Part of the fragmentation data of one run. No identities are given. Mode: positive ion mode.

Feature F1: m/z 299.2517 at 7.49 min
(81.0679, 369) (91.0525, 239) (93.0668, 235) (95.0841, 1000) (105.0685, 437) (107.0848, 496) (109.0993, 883) (119.0855, 276) (123.1160, 787) (133.1005, 286) (141.1270, 698) (147.1165, 391) (161.1316, 226) (183.1747, 269)

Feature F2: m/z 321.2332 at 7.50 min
(119.0852, 802) (137.0583, 1000) (165.0879, 638) (181.0914, 773) (184.9323, 511) (193.1216, 823) (199.0958, 667) (202.1205, 525) (215.0898, 660) (217.1161, 596) (246.1412, 603)

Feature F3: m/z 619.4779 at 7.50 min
(321.2395, 1000) (322.2430, 198) (540.0059, 38)

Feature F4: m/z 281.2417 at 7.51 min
(79.0525, 545) (81.0689, 450) (91.0522, 578) (93.0691, 462) (95.0839, 923) (105.0691, 589) (107.0835, 540) (109.1004, 1000) (119.0826, 614) (121.1004, 402) (123.1155, 584) (133.0998, 652) (135.1163, 289) (147.1170, 274)

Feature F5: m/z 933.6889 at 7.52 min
(337.2044, 58) (355.2148, 246) (356.2189, 45) (373.2261, 94) (635.4552, 1000) (636.4589, 364) (637.4612, 83)

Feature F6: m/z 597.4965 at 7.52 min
(109.0993, 45) (123.1148, 64) (141.1263, 294) (179.1424, 41) (235.2426, 57) (245.2258, 172) (253.2526, 240) (254.2563, 42) (263.2367, 187) (264.2402, 39) (281.2470, 274) (282.2512, 56) (299.2578, 1000) (300.2614, 206)

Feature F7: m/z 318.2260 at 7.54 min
(107.0868, 560) (109.1006, 803) (123.1155, 1000) (141.1250, 544) (147.1120, 390) (165.0919, 564) (179.0577, 448) (199.0996, 438) (207.0910, 357) (217.1118, 896) (219.1268, 612) (235.1226, 494) (245.1393, 478) (253.2523, 671)

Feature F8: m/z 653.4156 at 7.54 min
(203.0211, 84) (215.0570, 196) (217.0521, 87) (271.0828, 158) (289.0965, 116) (299.1124, 107) (353.1779, 139) (355.1771, 122) (371.1881, 1000) (372.1917, 222) (373.1884, 480) (374.1909, 119) (375.1844, 150) (391.1980, 86)

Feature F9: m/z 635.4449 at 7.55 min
(321.2413, 34) (337.2062, 226) (338.2116, 45) (355.2152, 1000) (356.2190, 221) (357.2210, 41) (373.2257, 377) (374.2301, 82) (378.2308, 47)

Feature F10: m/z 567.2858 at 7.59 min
(121.1017, 587) (135.1056, 712) (175.1501, 446) (188.0385, 446) (237.1622, 755) (267.1187, 984) (337.1974, 614) (355.2096, 1000) (471.2777, 842) (498.2935, 446) (508.2838, 799) (519.2849, 473) (565.2471, 495) (565.3659, 940)

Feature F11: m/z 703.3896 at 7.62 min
(149.1313, 90) (165.0873, 93) (184.0448, 77) (184.0728, 183) (217.1991, 104) (235.1303, 120) (243.0786, 117) (308.2311, 86) (453.2068, 451) (485.3595, 93) (486.3706, 80) (491.2589, 1000) (492.2635, 208) (701.4548, 183)

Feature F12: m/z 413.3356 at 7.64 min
(107.0806, 68) (119.0822, 74) (149.0918, 91) (151.0747, 297) (165.0883, 153) (177.0896, 1000) (178.0931, 137) (189.0897, 166) (191.1067, 337) (192.1107, 67) (203.1082, 295) (311.1905, 74) (355.2115, 131) (373.2372, 72)

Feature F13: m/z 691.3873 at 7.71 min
(121.0982, 309) (147.1185, 309) (184.0749, 403) (207.1382, 378) (215.1872, 267) (223.0988, 374) (281.1731, 595) (307.2265, 1000) (335.2487, 277) (413.1899, 447) (513.3588, 786) (519.2921, 612) (520.3104, 288) (689.3742, 292)

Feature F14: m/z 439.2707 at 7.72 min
(91.0564, 60) (95.0898, 61) (121.0992, 105) (133.0997, 123) (155.0092, 151) (165.0622, 79) (165.0913, 1000) (203.1775, 66) (205.1173, 95) (213.0507, 74) (239.1842, 71) (275.1945, 205) (339.2310, 63) (397.1682, 68)

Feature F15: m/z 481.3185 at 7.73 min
(107.0850, 32) (137.0920, 42) (149.0932, 39) (165.0903, 1000) (166.0914, 120) (205.1245, 59) (317.2398, 84) (321.2755, 240) (481.3235, 201)

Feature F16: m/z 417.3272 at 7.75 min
(137.0585, 1000) (138.0612, 63) (151.0722, 41) (165.0915, 147) (166.0935, 41) (177.0909, 127) (191.1090, 100) (317.2024, 39)

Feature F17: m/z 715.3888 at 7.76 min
(97.0282, 48) (148.1200, 48) (243.0829, 80) (247.1323, 181) (307.2270, 84) (337.2083, 58) (441.2054, 62) (465.2078, 408) (466.2114, 117) (491.1960, 89) (491.2618, 1000) (492.2644, 260) (493.2607, 71) (554.3488, 56)

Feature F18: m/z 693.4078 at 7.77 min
(119.0823, 70) (121.1013, 106) (147.1169, 131) (149.1303, 102) (161.1330, 86) (171.1156, 201) (207.1356, 274) (281.1733, 371) (282.1790, 123) (307.2274, 1000) (308.2284, 173) (513.3552, 577) (514.3611, 154) (691.4085, 153)

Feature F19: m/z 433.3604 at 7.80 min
(123.0799, 42) (137.0585, 69) (151.0743, 1000) (152.0794, 116) (165.0890, 32) (177.0895, 78) (191.1061, 187) (205.1211, 149)

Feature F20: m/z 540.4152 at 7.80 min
(102.0910, 101) (123.1152, 117) (184.0775, 41) (283.2630, 340) (284.2657, 63) (311.2934, 33) (340.3205, 1000) (341.3226, 170) (366.3386, 41)

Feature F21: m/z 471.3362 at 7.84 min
(151.0743, 38) (167.0399, 16) (173.0574, 25) (178.0300, 15) (213.0879, 24) (214.0846, 19) (243.0298, 15) (279.1100, 16) (317.2047, 15) (319.1874, 16) (321.2766, 121) (322.2773, 35) (469.3313, 30) (471.3425, 1000)

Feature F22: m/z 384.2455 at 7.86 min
(95.0850, 31) (103.0542, 37) (131.0483, 183) (135.0429, 1000) (136.0473, 105) (145.0647, 45) (149.0584, 46) (161.0585, 124) (173.0593, 45) (175.0758, 54) (187.0750, 34)

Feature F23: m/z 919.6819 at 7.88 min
(470.3344, 271) (471.3431, 1000) (472.3467, 271) (473.3510, 44)

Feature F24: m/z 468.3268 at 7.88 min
(109.1003, 103) (135.0809, 102) (151.0739, 1000) (152.0782, 115) (177.0884, 98) (187.1106, 69) (191.1046, 259) (203.1031, 136) (213.0851, 213) (217.1305, 76) (319.1991, 79) (321.2763, 419) (389.0903, 186) (432.3498, 75)

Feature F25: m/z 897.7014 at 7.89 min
(151.0746, 215) (177.0883, 52) (191.1069, 113) (205.1213, 151) (217.1232, 35) (221.1155, 86) (231.1413, 49) (293.2801, 51) (413.3412, 148) (414.3434, 40) (431.2657, 41) (431.3489, 1000) (432.3578, 376) (471.3541, 35)

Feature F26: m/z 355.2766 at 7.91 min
(81.0663, 452) (95.0829, 473) (105.0686, 915) (109.0982, 687) (130.9977, 438) (133.1010, 544) (147.1123, 480) (160.0980, 619) (161.1338, 598) (175.1458, 513) (189.1645, 669) (245.2285, 954) (263.2357, 875) (353.3553, 1000)

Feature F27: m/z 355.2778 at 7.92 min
(81.0673, 327) (91.0517, 490) (95.0839, 1000) (107.0843, 526) (109.0989, 773) (121.0996, 678) (123.1145, 710) (135.1100, 353) (147.1152, 652) (163.1505, 380) (175.1456, 493) (245.2206, 348) (263.2377, 485) (353.3458, 384)

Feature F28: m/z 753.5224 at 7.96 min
(165.0898, 92) (166.0880, 58) (184.0739, 41) (337.2008, 46) (365.2036, 42) (592.4328, 1000) (593.4352, 381) (609.4385, 70) (610.4473, 152) (611.4519, 76) (626.4518, 61) (717.5052, 59) (718.5136, 110) (733.5140, 48)

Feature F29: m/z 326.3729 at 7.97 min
(109.1027, 37) (184.2038, 49) (186.2190, 426) (187.2198, 74) (208.0995, 39) (326.3770, 1000)

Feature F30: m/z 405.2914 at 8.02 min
(123.0795, 43) (151.0740, 1000) (152.0765, 106) (177.0903, 52) (189.1297, 31) (191.1052, 198) (205.1207, 74)

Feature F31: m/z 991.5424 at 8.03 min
(151.0747, 412) (168.0941, 374) (484.3471, 720) (529.2261, 398) (632.1154, 379) (681.3534, 1000) (713.3397, 621)

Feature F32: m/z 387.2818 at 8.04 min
(135.0764, 76) (151.0743, 302) (157.1024, 57) (159.1157, 63) (161.0910, 63) (163.1128, 84) (175.1109, 135) (176.0875, 72) (177.0888, 347) (187.1127, 85) (189.1291, 67) (191.1067, 1000) (192.1078, 209) (205.1235, 257)

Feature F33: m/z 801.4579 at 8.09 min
(247.1745, 228) (283.0125, 314) (333.2061, 413) (469.2714, 242) (491.2656, 1000) (503.3089, 193) (551.2780, 349) (639.4146, 284) (715.4082, 351) (798.4302, 203)

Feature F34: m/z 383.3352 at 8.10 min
(93.0701, 139) (95.0829, 138) (107.0833, 143) (159.1178, 211) (160.0971, 500) (171.1208, 151) (173.1084, 1000) (187.1188, 262) (187.1487, 138) (215.1457, 180) (215.1664, 168) (336.3225, 198) (356.0281, 139) (381.3539, 138)

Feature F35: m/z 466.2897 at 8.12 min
(109.1000, 63) (126.0180, 74) (135.1112, 110) (137.0619, 47) (149.0963, 238) (149.1307, 60) (150.0967, 77) (153.0489, 48) (161.1311, 53) (163.1069, 50) (165.0900, 1000) (166.0943, 162) (177.1217, 42) (341.2833, 84)

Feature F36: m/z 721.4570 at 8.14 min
(179.1096, 1000) (185.1299, 616) (195.1196, 913) (221.1357, 656) (227.1240, 712) (269.1024, 672) (335.2462, 656) (369.2434, 640) (377.2773, 760) (719.4980, 872)

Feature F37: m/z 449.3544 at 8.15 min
(151.0750, 1000) (152.0772, 143) (165.0907, 292) (177.0913, 381) (187.1121, 55) (189.0899, 101) (190.0964, 65) (191.1041, 539) (192.1053, 90) (203.1069, 58) (205.1215, 257) (206.1225, 59) (217.1267, 54) (219.1340, 59)

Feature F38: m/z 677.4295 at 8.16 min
(95.0816, 110) (99.9877, 81) (149.0954, 124) (184.0712, 1000) (185.0761, 131) (191.1494, 94) (249.1847, 78) (321.2422, 85) (337.2083, 91) (338.2148, 89) (355.2188, 113) (377.2680, 188) (508.5092, 88) (619.4301, 139)

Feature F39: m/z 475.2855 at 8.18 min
(112.0877, 49) (147.1135, 75) (149.0950, 64) (165.0909, 63) (205.1203, 66) (251.0480, 1000) (252.0491, 192) (307.0179, 59) (307.1079, 760) (308.1143, 146) (309.1204, 57) (317.1893, 46) (363.1721, 721) (364.1740, 112)

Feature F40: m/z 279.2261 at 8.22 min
(79.0519, 106) (81.0693, 183) (91.0533, 134) (93.0684, 173) (95.0841, 1000) (109.1002, 691) (119.0831, 111) (121.1002, 208) (123.1149, 242) (131.0822, 137) (135.1145, 198) (147.1156, 129) (161.1290, 108) (173.1325, 111)

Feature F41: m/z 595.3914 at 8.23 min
(317.1780, 1000) (318.1817, 221) (319.1842, 35) (335.1898, 789) (336.1933, 162)

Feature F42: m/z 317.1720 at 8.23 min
(95.0856, 838) (110.9747, 613) (128.9864, 638) (146.9956, 912) (159.1144, 663) (187.0724, 800) (187.1069, 938) (203.0566, 1000) (207.0539, 644) (217.0806, 806) (245.1024, 919) (279.1286, 775) (291.1210, 719) (297.1367, 712)

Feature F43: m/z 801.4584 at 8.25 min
(279.1578, 118) (307.2275, 102) (333.2056, 402) (343.2217, 154) (357.1537, 117) (491.2642, 1000) (492.2705, 234) (519.2658, 124) (520.2604, 110) (520.2970, 148) (521.2667, 113) (523.2671, 147) (551.2838, 538) (798.4512, 174)

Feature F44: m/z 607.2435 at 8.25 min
(255.2103, 275) (332.1479, 351) (336.1938, 366) (437.2160, 275) (459.2217, 267) (475.2335, 369) (480.1228, 272) (519.2303, 606) (520.2463, 466) (547.2184, 1000) (548.2380, 496) (549.2391, 295) (579.2625, 829) (580.2579, 448)

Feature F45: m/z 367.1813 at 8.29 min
(116.9817, 294) (130.9995, 276) (143.0008, 349) (145.0146, 216) (148.9626, 347) (170.9949, 162) (173.0121, 263) (174.9897, 1000) (176.9868, 391) (181.0495, 197) (184.9921, 198) (185.0055, 259) (189.0055, 565) (299.1341, 206)

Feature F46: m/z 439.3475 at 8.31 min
(95.0828, 276) (107.0838, 215) (109.1000, 284) (119.0844, 379) (121.0979, 297) (147.1158, 221) (149.1294, 419) (163.1450, 277) (189.1639, 914) (191.1771, 462) (201.1640, 426) (203.1792, 1000) (204.1818, 261) (217.1954, 211)

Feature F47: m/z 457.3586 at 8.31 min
(119.0827, 89) (121.1000, 112) (133.0979, 90) (135.1167, 126) (149.1305, 68) (153.0900, 77) (163.1461, 114) (189.1634, 346) (191.1787, 566) (192.1833, 114) (203.1787, 1000) (204.1787, 147) (221.1895, 124) (231.2118, 69)

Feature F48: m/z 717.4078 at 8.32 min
(105.0709, 156) (119.0895, 156) (123.1092, 154) (184.0464, 170) (184.0697, 185) (221.1153, 473) (223.0939, 174) (261.2125, 158) (309.2937, 170) (431.7702, 174) (439.1907, 1000) (440.1942, 208) (519.2949, 552) (520.2933, 237)

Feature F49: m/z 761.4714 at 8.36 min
(107.0834, 92) (145.0990, 123) (149.0956, 116) (149.1335, 125) (159.1161, 100) (184.0745, 1000) (269.1735, 162) (275.1922, 93) (307.2241, 687) (308.2276, 127) (413.2173, 119) (501.3568, 323) (541.3824, 102) (581.4175, 141)

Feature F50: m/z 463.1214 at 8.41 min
(165.0902, 290) (167.0576, 97) (203.1064, 150) (207.0329, 127) (223.0622, 375) (224.0647, 95) (225.0426, 1000) (226.0432, 229) (227.0275, 96) (281.0525, 164) (285.0078, 195) (299.0604, 945) (300.0621, 238) (301.0582, 102)

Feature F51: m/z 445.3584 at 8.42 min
(137.0939, 64) (165.0901, 1000) (166.0939, 115) (177.0898, 58) (189.0893, 39) (203.1057, 174)

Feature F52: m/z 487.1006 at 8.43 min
(171.1107, 33) (321.2740, 46) (484.3508, 38) (485.1101, 354) (485.2988, 51) (485.3600, 1000) (487.1073, 157)

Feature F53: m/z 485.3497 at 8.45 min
(123.1153, 328) (137.0958, 438) (157.0179, 348) (165.1022, 490) (166.0917, 741) (178.0952, 336) (181.0856, 470) (227.0395, 328) (300.0708, 356) (301.0648, 454) (321.2748, 1000) (322.2777, 518) (351.7733, 389) (483.2933, 332)

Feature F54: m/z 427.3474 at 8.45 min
(137.0965, 80) (149.0949, 141) (165.0902, 1000) (166.0932, 137) (177.0850, 76) (189.0883, 361) (189.1260, 114) (190.0951, 121) (191.1050, 99) (203.1072, 985) (204.1097, 68) (205.1187, 75) (217.1207, 103) (245.1536, 72)

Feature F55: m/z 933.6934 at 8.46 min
(126.0998, 47) (181.0813, 51) (370.1623, 47) (470.2917, 49) (470.3366, 209) (471.3473, 118) (472.3591, 73) (475.2891, 48) (484.3540, 122) (485.3607, 1000) (486.3614, 251)

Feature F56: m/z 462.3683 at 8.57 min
(149.0961, 46) (164.0787, 83) (165.0900, 412) (166.0981, 124) (177.0911, 47) (178.0955, 116) (203.1064, 167) (204.1076, 49) (205.1210, 1000) (206.1239, 117) (225.0492, 46) (299.0628, 117) (444.3620, 49) (445.3635, 59)

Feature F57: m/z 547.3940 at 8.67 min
(293.1792, 165) (294.1786, 59) (311.1881, 1000) (312.1937, 151) (329.2033, 355) (330.2028, 95)

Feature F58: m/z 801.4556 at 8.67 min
(293.1773, 165) (311.1382, 49) (311.1883, 1000) (312.1929, 186) (313.1995, 41) (329.1986, 353) (330.2018, 105) (471.3388, 63) (519.2952, 94) (520.2880, 55) (523.2477, 120) (524.2575, 46) (547.4049, 94) (799.4636, 207)

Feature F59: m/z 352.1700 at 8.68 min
(130.9984, 363) (140.9794, 193) (153.0178, 233) (157.0156, 182) (167.0392, 189) (170.9927, 210) (172.9915, 215) (174.9901, 671) (176.9871, 207) (185.0114, 746) (189.0048, 1000) (191.0002, 213) (199.0269, 264) (203.0216, 313)

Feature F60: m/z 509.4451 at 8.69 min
(95.0821, 181) (97.0651, 207) (97.0983, 173) (121.1003, 339) (135.1136, 437) (139.1121, 120) (142.0271, 231) (149.1302, 320) (153.1239, 206) (163.1483, 167) (219.2100, 935) (237.2196, 1000) (256.2664, 168) (283.2633, 447)

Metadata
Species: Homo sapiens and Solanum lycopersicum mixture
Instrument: maXis
Preparation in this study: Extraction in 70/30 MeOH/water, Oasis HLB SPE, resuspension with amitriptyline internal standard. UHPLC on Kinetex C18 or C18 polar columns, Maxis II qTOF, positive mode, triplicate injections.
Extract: 70/30 methanol/water, SPE Oasis HLB
Material: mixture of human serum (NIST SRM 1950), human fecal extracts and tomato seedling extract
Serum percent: 0
Dataset: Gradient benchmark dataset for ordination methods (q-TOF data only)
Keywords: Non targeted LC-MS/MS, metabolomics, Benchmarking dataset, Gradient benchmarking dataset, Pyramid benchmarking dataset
